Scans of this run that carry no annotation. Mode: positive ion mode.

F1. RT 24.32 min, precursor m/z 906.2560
149.0448 ... 55.8%
184.0732 ... 100.0%
221.0843 ... 76.7%
225.0427 ... 43.6%
281.0505 ... 49.4%
299.0613 ... 45.3%
341.0175 ... 66.6%
355.0699 ... 89.7%
356.0701 ... 58.1%
359.0278 ... 62.4%

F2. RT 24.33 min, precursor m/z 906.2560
149.0447 ... 20.3%
184.0730 ... 100.0%
221.0841 ... 31.7%
225.0427 ... 17.8%
281.0505 ... 19.2%
299.0613 ... 17.9%
341.0172 ... 30.4%
355.0695 ... 44.7%
359.0278 ... 32.5%
429.0878 ... 14.9%

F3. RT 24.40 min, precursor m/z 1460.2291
1162.0999 ... 41.4%
1236.1350 ... 100.0%
1249.1439 ... 48.4%
1324.1556 ... 59.7%
1401.3257 ... 40.6%
1411.7584 ... 71.6%
1412.3656 ... 40.7%
1426.3345 ... 97.8%
1436.6466 ... 56.1%
1443.0332 ... 69.7%

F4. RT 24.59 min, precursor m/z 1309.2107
1101.2684 ... 7.6%
1115.2291 ... 4.2%
1188.5366 ... 14.4%
1189.3147 ... 41.7%
1203.0621 ... 4.2%
1277.1102 ... 100.0%
1292.4343 ... 10.7%
1293.2258 ... 32.3%

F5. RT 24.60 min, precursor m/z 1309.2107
1100.1609 ... 8.1%
1114.2854 ... 4.7%
1187.0907 ... 6.0%
1188.2295 ... 44.1%
1202.2714 ... 3.7%
1276.1001 ... 100.0%
1291.3026 ... 9.6%
1292.2230 ... 34.1%

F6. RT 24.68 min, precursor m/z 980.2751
149.0447 ... 83.7%
221.0842 ... 93.8%
225.0428 ... 59.1%
281.0507 ... 100.0%
285.0092 ... 37.3%
299.0613 ... 86.1%
341.0175 ... 91.5%
355.0696 ... 96.2%
359.0280 ... 80.8%
415.0363 ... 52.2%

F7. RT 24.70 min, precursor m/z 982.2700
149.0447 ... 91.7%
221.0840 ... 90.0%
225.0426 ... 64.1%
239.0945 ... 40.1%
281.0504 ... 100.0%
299.0615 ... 85.1%
341.0174 ... 68.8%
355.0692 ... 74.3%
359.0275 ... 69.0%
361.0262 ... 37.9%

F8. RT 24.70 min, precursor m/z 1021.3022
663.6824 ... 86.1%
719.5707 ... 30.6%
936.0851 ... 30.4%
936.7775 ... 43.3%
961.0832 ... 43.2%
962.1519 ... 51.1%
963.9775 ... 37.2%
985.9332 ... 29.8%
1003.0372 ... 100.0%
1004.0093 ... 55.4%

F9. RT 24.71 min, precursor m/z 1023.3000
743.4225 ... 22.5%
821.6241 ... 33.8%
867.9694 ... 35.1%
892.5778 ... 35.9%
935.9462 ... 32.2%
959.9384 ... 24.4%
987.0746 ... 36.4%
987.8696 ... 58.0%
1005.1387 ... 41.4%
1006.1968 ... 100.0%

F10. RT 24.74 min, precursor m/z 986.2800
283.0613 ... 66.9%
357.0939 ... 50.9%
430.1675 ... 41.3%
431.1260 ... 100.0%
432.1646 ... 76.6%
433.1469 ... 72.4%
505.2318 ... 66.3%
506.1857 ... 65.8%
507.1698 ... 82.4%
969.2654 ... 37.3%

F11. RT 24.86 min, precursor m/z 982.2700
149.0448 ... 100.0%
221.0839 ... 80.0%
225.0425 ... 70.8%
239.0949 ... 38.6%
281.0508 ... 94.0%
299.0623 ... 62.6%
341.0184 ... 60.3%
355.0680 ... 72.6%
359.0300 ... 53.4%
360.0272 ... 39.0%

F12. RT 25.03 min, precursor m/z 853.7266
523.5004 ... 9.5%
541.4296 ... 5.0%
579.5131 ... 5.6%
597.5361 ... 100.0%
613.5551 ... 5.9%
741.6804 ... 6.7%
755.7464 ... 6.1%
769.8213 ... 4.6%
794.7013 ... 7.8%
835.8162 ... 30.0%

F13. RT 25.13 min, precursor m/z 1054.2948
149.0447 ... 79.6%
221.0840 ... 85.3%
225.0428 ... 64.8%
281.0506 ... 81.0%
285.0088 ... 41.8%
299.0611 ... 75.2%
341.0176 ... 47.2%
355.0695 ... 100.0%
356.0704 ... 47.8%
359.0276 ... 49.7%

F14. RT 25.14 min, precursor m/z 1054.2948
149.0446 ... 67.3%
221.0840 ... 83.9%
225.0426 ... 54.4%
281.0504 ... 74.2%
285.0088 ... 39.5%
299.0611 ... 67.0%
341.0171 ... 54.8%
355.0693 ... 100.0%
359.0276 ... 54.5%
415.0361 ... 36.4%

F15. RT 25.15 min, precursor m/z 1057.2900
149.0447 ... 100.0%
221.0843 ... 83.1%
225.0427 ... 63.1%
281.0506 ... 70.1%
282.0509 ... 42.7%
299.0612 ... 59.0%
341.0174 ... 47.5%
355.0692 ... 74.3%
356.0698 ... 61.5%
359.0282 ... 45.3%

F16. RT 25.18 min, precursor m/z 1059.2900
149.0447 ... 96.0%
221.0841 ... 100.0%
223.0806 ... 49.5%
225.0427 ... 51.5%
281.0505 ... 55.9%
283.0481 ... 46.6%
299.0612 ... 56.1%
355.0695 ... 53.3%
356.0703 ... 52.5%
357.0673 ... 75.5%

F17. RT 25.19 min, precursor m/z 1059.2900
355.0862 ... 65.5%
356.1034 ... 67.4%
357.0940 ... 100.0%
358.1620 ... 55.3%
430.1290 ... 30.5%
431.1029 ... 55.0%
432.1259 ... 34.0%
505.1312 ... 39.6%
506.1383 ... 34.2%
1042.2096 ... 35.4%

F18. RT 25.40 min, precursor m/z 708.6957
409.4007 ... 11.2%
632.7721 ... 40.8%
648.5965 ... 20.9%
649.6520 ... 13.7%
650.7239 ... 72.0%
662.7270 ... 12.6%
663.6229 ... 69.4%
690.1087 ... 17.7%
690.8304 ... 100.0%
691.7305 ... 39.1%

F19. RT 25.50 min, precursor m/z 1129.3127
149.0447 ... 95.5%
221.0840 ... 100.0%
225.0426 ... 74.6%
239.0944 ... 33.1%
281.0504 ... 75.3%
285.0090 ... 47.2%
299.0612 ... 74.2%
341.0171 ... 64.4%
355.0695 ... 85.8%
359.0279 ... 65.2%

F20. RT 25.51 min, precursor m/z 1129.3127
149.0446 ... 82.1%
221.0839 ... 100.0%
225.0424 ... 73.4%
281.0503 ... 76.3%
285.0088 ... 47.6%
299.0610 ... 68.0%
341.0171 ... 68.0%
355.0692 ... 97.2%
356.0697 ... 40.3%
359.0276 ... 62.9%

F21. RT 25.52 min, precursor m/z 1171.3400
910.8723 ... 68.3%
915.0329 ... 34.6%
1036.0386 ... 33.1%
1112.2878 ... 47.5%
1121.9563 ... 55.9%
1128.0533 ... 34.4%
1131.4572 ... 40.4%
1137.2805 ... 35.4%
1153.4393 ... 80.8%
1154.2278 ... 100.0%

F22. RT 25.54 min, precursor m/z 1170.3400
415.3108 ... 29.4%
695.6392 ... 28.5%
769.7498 ... 52.0%
886.9554 ... 33.6%
1001.9424 ... 44.0%
1056.4576 ... 43.5%
1109.2600 ... 28.8%
1110.0411 ... 62.3%
1110.9622 ... 52.5%
1152.3812 ... 100.0%

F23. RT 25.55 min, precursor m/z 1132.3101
149.0446 ... 100.0%
221.0841 ... 95.1%
225.0423 ... 76.6%
281.0505 ... 70.1%
299.0614 ... 63.6%
341.0173 ... 44.8%
355.0696 ... 67.4%
356.0701 ... 54.5%
357.0675 ... 60.5%
359.0272 ... 46.2%

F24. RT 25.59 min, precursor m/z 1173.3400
309.1927 ... 26.9%
455.3016 ... 27.4%
877.8361 ... 28.4%
921.9627 ... 24.4%
979.6357 ... 29.9%
1011.7632 ... 33.8%
1113.2062 ... 51.1%
1131.8511 ... 42.7%
1154.8914 ... 32.6%
1155.9540 ... 100.0%

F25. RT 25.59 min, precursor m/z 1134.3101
149.0450 ... 100.0%
221.0844 ... 93.4%
222.0855 ... 49.1%
225.0435 ... 58.3%
281.0506 ... 51.7%
283.0473 ... 55.3%
299.0613 ... 47.9%
343.0147 ... 56.4%
357.0683 ... 60.5%
361.0258 ... 51.6%

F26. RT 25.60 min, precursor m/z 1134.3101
355.1425 ... 56.9%
356.1076 ... 69.3%
357.0621 ... 100.0%
358.1299 ... 47.0%
359.1999 ... 45.2%
430.1394 ... 53.2%
431.1884 ... 91.7%
432.1711 ... 95.2%
433.1440 ... 86.1%
1117.2792 ... 58.6%

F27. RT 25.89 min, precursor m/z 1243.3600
317.3513 ... 22.2%
582.5519 ... 13.8%
953.0760 ... 13.0%
994.8433 ... 24.9%
1027.2943 ... 25.5%
1128.9534 ... 14.7%
1157.7303 ... 27.1%
1207.9940 ... 13.5%
1225.1302 ... 88.8%
1225.9802 ... 100.0%

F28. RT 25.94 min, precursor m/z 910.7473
597.6072 ... 3.2%
599.5820 ... 80.2%
601.5811 ... 38.5%
613.5573 ... 7.1%
875.8018 ... 11.3%
893.7963 ... 100.0%

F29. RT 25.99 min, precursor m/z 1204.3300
281.0521 ... 36.5%
341.0007 ... 39.8%
355.0389 ... 91.6%
356.1793 ... 32.7%
357.0187 ... 38.0%
429.0925 ... 100.0%
430.0690 ... 61.5%
431.0748 ... 56.4%
503.1132 ... 50.5%
1187.3258 ... 26.0%

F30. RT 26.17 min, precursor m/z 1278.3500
281.1271 ... 35.5%
341.0688 ... 29.1%
355.1069 ... 100.0%
356.1732 ... 47.9%
357.1107 ... 29.7%
429.1147 ... 84.6%
430.1217 ... 39.7%
431.2106 ... 42.9%
503.1843 ... 55.5%
504.1831 ... 32.3%

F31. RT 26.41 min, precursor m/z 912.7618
599.6429 ... 3.3%
601.6264 ... 100.0%
613.5801 ... 4.3%
615.5822 ... 3.4%
877.9044 ... 5.6%
895.8592 ... 71.9%

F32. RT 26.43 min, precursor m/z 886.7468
575.6288 ... 100.0%
577.6495 ... 17.4%
601.6390 ... 6.1%
602.6679 ... 3.4%
603.6900 ... 3.1%
613.5826 ... 6.0%
851.8597 ... 11.5%
868.1555 ... 5.6%
869.8161 ... 90.7%

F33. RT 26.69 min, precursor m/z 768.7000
467.4501 ... 39.4%
468.4653 ... 100.0%
469.4495 ... 88.3%
494.5161 ... 71.6%
495.4634 ... 72.0%
551.6215 ... 32.9%
578.6266 ... 43.5%
579.5900 ... 70.1%
750.8276 ... 96.6%
751.7950 ... 43.4%

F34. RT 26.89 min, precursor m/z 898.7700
598.7625 ... 4.5%
599.7702 ... 21.9%
600.6832 ... 49.5%
601.6061 ... 18.2%
602.6140 ... 3.8%
862.9194 ... 4.0%
881.0128 ... 100.0%
881.8240 ... 60.7%

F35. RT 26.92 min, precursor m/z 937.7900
577.7144 ... 19.7%
629.5506 ... 23.5%
637.9205 ... 20.5%
655.6975 ... 18.7%
877.8141 ... 16.9%
899.4638 ... 18.5%
919.3870 ... 20.6%
920.0510 ... 100.0%
920.9582 ... 58.9%
928.3882 ... 17.8%

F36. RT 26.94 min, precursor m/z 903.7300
599.5027 ... 12.2%
600.5068 ... 26.2%
601.5112 ... 11.2%
602.5217 ... 4.6%
620.4733 ... 5.6%
621.4838 ... 17.1%
622.4885 ... 36.3%
623.4924 ... 15.2%
624.5032 ... 5.2%
903.7316 ... 100.0%

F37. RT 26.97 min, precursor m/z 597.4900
261.2250 ... 21.8%
263.2517 ... 22.8%
317.2882 ... 100.0%
319.2676 ... 41.5%
335.2897 ... 12.2%
337.2828 ... 24.0%
505.4781 ... 12.4%
523.4989 ... 31.8%
541.4870 ... 26.5%
579.5161 ... 19.0%

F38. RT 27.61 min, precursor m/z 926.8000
577.6761 ... 11.9%
578.6569 ... 18.2%
603.7148 ... 18.9%
604.6832 ... 34.2%
625.7313 ... 10.6%
626.6708 ... 27.6%
627.6564 ... 11.8%
652.7052 ... 27.2%
909.0027 ... 100.0%
909.8901 ... 53.3%

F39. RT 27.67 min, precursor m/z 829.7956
95.0850 ... 6.5%
109.1009 ... 4.4%
225.2209 ... 10.9%
272.2966 ... 8.3%
523.4714 ... 48.0%
570.5460 ... 100.0%

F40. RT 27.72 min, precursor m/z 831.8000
95.0849 ... 6.0%
225.2218 ... 5.8%
273.2987 ... 3.8%
523.4700 ... 11.0%
524.4749 ... 38.3%
525.4778 ... 40.7%
570.5463 ... 19.9%
571.5500 ... 77.6%
572.5526 ... 100.0%
603.5313 ... 3.8%

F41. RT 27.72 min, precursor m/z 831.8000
523.5683 ... 12.9%
524.5722 ... 33.0%
525.5646 ... 32.6%
549.6008 ... 7.3%
570.7254 ... 23.7%
571.6796 ... 84.1%
572.6590 ... 100.0%
575.6491 ... 10.4%
603.6069 ... 10.6%
814.9357 ... 12.6%

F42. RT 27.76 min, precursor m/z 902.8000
601.8376 ... 41.3%
602.7269 ... 100.0%
603.6104 ... 56.2%
604.5774 ... 43.6%
605.5676 ... 17.5%
866.9061 ... 6.2%
867.9017 ... 4.9%
884.9484 ... 52.7%
885.8624 ... 40.5%

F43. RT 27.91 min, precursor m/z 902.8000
599.6323 ... 11.5%
600.6259 ... 30.9%
601.6330 ... 33.9%
602.6320 ... 49.5%
603.6213 ... 44.6%
604.6108 ... 46.5%
605.5995 ... 30.7%
867.8943 ... 9.5%
884.9170 ... 74.1%
885.8924 ... 100.0%

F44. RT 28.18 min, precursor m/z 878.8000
95.0852 ... 6.0%
109.1010 ... 3.9%
265.2523 ... 9.3%
266.2558 ... 8.7%
577.5185 ... 26.6%
578.5217 ... 96.8%
579.5253 ... 100.0%
603.5342 ... 11.1%
604.5375 ... 46.5%
605.5411 ... 58.8%

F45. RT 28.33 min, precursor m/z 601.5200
245.2801 ... 22.6%
263.2596 ... 53.5%
265.3015 ... 62.5%
319.3110 ... 100.0%
321.3440 ... 17.6%
337.4012 ... 19.8%
339.3401 ... 40.8%
509.5490 ... 16.6%
527.5565 ... 49.0%
545.5860 ... 52.2%

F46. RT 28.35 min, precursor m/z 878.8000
576.6122 ... 58.9%
577.6169 ... 73.3%
578.6301 ... 80.8%
579.6404 ... 100.0%
580.6487 ... 72.7%
581.6171 ... 66.2%
603.6830 ... 24.7%
604.6473 ... 81.0%
605.6397 ... 86.7%
861.9241 ... 25.7%

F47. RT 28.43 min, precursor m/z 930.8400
600.5801 ... 25.0%
601.5696 ... 36.8%
628.6173 ... 10.7%
629.6328 ... 16.2%
630.6488 ... 20.6%
631.6594 ... 31.2%
632.6403 ... 29.2%
633.6616 ... 33.2%
912.9127 ... 76.5%
913.9134 ... 100.0%

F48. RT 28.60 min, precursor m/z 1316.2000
864.9407 ... 58.1%
869.9605 ... 36.0%
1021.4495 ... 38.9%
1113.8866 ... 50.3%
1184.0088 ... 45.3%
1255.9867 ... 31.5%
1257.1260 ... 36.4%
1263.3430 ... 77.5%
1266.9047 ... 37.8%
1298.1108 ... 100.0%

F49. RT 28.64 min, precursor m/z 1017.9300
369.3674 ... 100.0%
493.5863 ... 9.1%
565.5954 ... 7.9%
647.6524 ... 29.0%
649.6611 ... 58.5%
661.6754 ... 3.2%
729.7339 ... 4.9%
737.8063 ... 3.2%

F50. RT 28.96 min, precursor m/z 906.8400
577.5972 ... 27.6%
603.6237 ... 33.9%
604.6504 ... 98.9%
605.6442 ... 100.0%
606.6638 ... 46.0%
607.6607 ... 76.5%
608.6614 ... 60.3%
609.6549 ... 46.4%
633.6414 ... 24.8%
889.9144 ... 17.8%

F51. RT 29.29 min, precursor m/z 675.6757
305.3005 ... 100.0%
306.2665 ... 85.5%
307.2596 ... 16.6%
370.3963 ... 3.6%

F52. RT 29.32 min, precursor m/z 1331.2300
673.8008 ... 99.5%
680.7434 ... 86.3%
1075.0369 ... 37.9%
1255.3103 ... 39.8%
1272.2056 ... 43.2%
1278.4409 ... 37.7%
1296.3844 ... 73.5%
1313.4015 ... 100.0%
1314.4131 ... 61.3%
1322.8977 ... 38.7%

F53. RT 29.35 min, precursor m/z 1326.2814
602.3466 ... 42.8%
774.7545 ... 69.4%
1151.0283 ... 76.9%
1166.7991 ... 44.4%
1267.5465 ... 75.0%
1273.4390 ... 46.4%
1283.0319 ... 45.1%
1310.0952 ... 100.0%
1311.4923 ... 51.1%
1318.2198 ... 49.5%

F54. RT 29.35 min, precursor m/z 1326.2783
674.8362 ... 100.0%
675.8949 ... 59.4%
713.5030 ... 54.6%
743.5415 ... 43.6%
752.6765 ... 77.0%
932.9476 ... 65.8%
1058.1825 ... 71.3%
1263.4800 ... 45.1%
1296.4268 ... 73.0%
1308.2991 ... 44.7%

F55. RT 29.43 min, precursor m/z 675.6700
305.2946 ... 95.8%
306.3046 ... 100.0%
307.2874 ... 24.5%
370.3764 ... 5.0%

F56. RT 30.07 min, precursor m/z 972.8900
601.5527 ... 100.0%
603.5604 ... 3.6%
673.6928 ... 74.3%
675.6697 ... 81.3%
937.9378 ... 8.0%
955.3130 ... 3.3%
955.9620 ... 51.0%

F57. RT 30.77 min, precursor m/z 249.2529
118.1482 ... 30.6%
132.1280 ... 100.0%
231.1911 ... 10.9%

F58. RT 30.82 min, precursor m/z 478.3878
418.3238 ... 37.1%
419.2602 ... 35.9%
420.2964 ... 33.9%
421.2643 ... 32.7%
433.4796 ... 18.4%
442.3596 ... 15.5%
443.2270 ... 20.5%
459.5558 ... 19.8%
460.4717 ... 96.0%
461.3703 ... 100.0%

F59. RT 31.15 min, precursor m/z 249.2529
118.1331 ... 29.0%
132.1551 ... 100.0%
231.1909 ... 10.3%

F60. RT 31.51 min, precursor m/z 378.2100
99.0436 ... 56.4%
101.0592 ... 64.2%
127.1655 ... 49.4%
187.8371 ... 50.3%
293.1270 ... 48.1%
319.1653 ... 100.0%
337.1347 ... 68.0%
340.9083 ... 52.0%
346.3877 ... 50.5%
360.2815 ... 96.2%

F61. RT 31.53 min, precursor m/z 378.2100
99.0648 ... 13.7%
115.0503 ... 16.4%
123.1293 ... 13.9%
248.2750 ... 14.9%
318.2255 ... 30.8%
319.2680 ... 30.6%
342.4194 ... 18.2%
359.4286 ... 14.5%
360.3358 ... 100.0%
361.3096 ... 58.3%

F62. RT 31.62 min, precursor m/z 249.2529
118.1430 ... 29.2%
132.1500 ... 100.0%
231.1656 ... 10.3%

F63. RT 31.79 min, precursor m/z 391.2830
71.0799 ... 21.0%
113.0751 ... 40.8%
114.0909 ... 18.7%
148.9863 ... 100.0%
149.9962 ... 59.0%
167.0892 ... 22.6%
279.1299 ... 46.4%
280.1560 ... 98.0%
374.2492 ... 40.9%
375.2593 ... 26.4%

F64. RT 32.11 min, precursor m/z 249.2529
118.1086 ... 30.3%
132.1089 ... 100.0%
231.1725 ... 10.7%

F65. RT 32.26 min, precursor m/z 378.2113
97.1352 ... 14.0%
99.1166 ... 12.8%
111.0455 ... 11.4%
115.1274 ... 14.1%
157.0800 ... 10.6%
318.2882 ... 38.5%
319.2203 ... 21.7%
343.2391 ... 19.6%
360.2896 ... 100.0%
361.3535 ... 57.6%

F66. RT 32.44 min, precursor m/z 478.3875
418.3157 ... 44.3%
419.2303 ... 37.2%
420.2777 ... 24.4%
421.1960 ... 17.8%
433.3817 ... 18.5%
442.3977 ... 16.6%
443.3177 ... 27.5%
459.3846 ... 19.8%
460.3785 ... 100.0%
461.2863 ... 89.0%

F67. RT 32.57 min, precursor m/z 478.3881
393.2002 ... 18.1%
418.2294 ... 25.4%
419.1843 ... 32.9%
420.1942 ... 30.6%
421.2631 ... 17.5%
433.3703 ... 19.1%
443.2377 ... 31.5%
459.5501 ... 33.1%
460.3549 ... 93.6%
461.2724 ... 100.0%

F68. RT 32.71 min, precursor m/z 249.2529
132.1649 ... 100.0%
231.1413 ... 12.1%

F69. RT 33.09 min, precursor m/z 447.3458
85.0954 ... 35.3%
99.0815 ... 30.8%
141.1255 ... 97.2%
142.1748 ... 53.7%
289.1979 ... 68.0%
290.1559 ... 100.0%
307.2086 ... 26.4%
308.1831 ... 32.0%
430.3127 ... 20.2%
431.2597 ... 28.1%

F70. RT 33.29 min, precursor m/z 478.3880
417.3734 ... 14.2%
418.3994 ... 37.7%
419.2889 ... 33.8%
420.2165 ... 28.4%
421.1882 ... 24.7%
442.4850 ... 14.4%
443.2813 ... 29.4%
459.5133 ... 24.2%
460.4275 ... 92.2%
461.3412 ... 100.0%

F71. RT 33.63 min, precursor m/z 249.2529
118.1597 ... 27.0%
132.1176 ... 100.0%
231.2471 ... 10.8%

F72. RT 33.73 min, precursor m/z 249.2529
118.1199 ... 29.0%
132.0956 ... 100.0%
231.1500 ... 11.3%

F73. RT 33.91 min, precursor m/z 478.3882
418.3896 ... 25.0%
419.2372 ... 22.0%
420.2301 ... 15.0%
421.1868 ... 13.3%
442.2292 ... 11.7%
443.2844 ... 15.1%
459.5005 ... 16.6%
460.3986 ... 49.1%
461.3260 ... 61.9%
478.3829 ... 100.0%

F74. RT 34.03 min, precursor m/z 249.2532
118.1473 ... 29.0%
132.1380 ... 100.0%
231.1455 ... 10.4%

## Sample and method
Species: Homo sapiens
Mass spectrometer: LTQ Velos ETD
Method: LC-MS/MS lipidomics, positive mode
Material: blood plasma
Data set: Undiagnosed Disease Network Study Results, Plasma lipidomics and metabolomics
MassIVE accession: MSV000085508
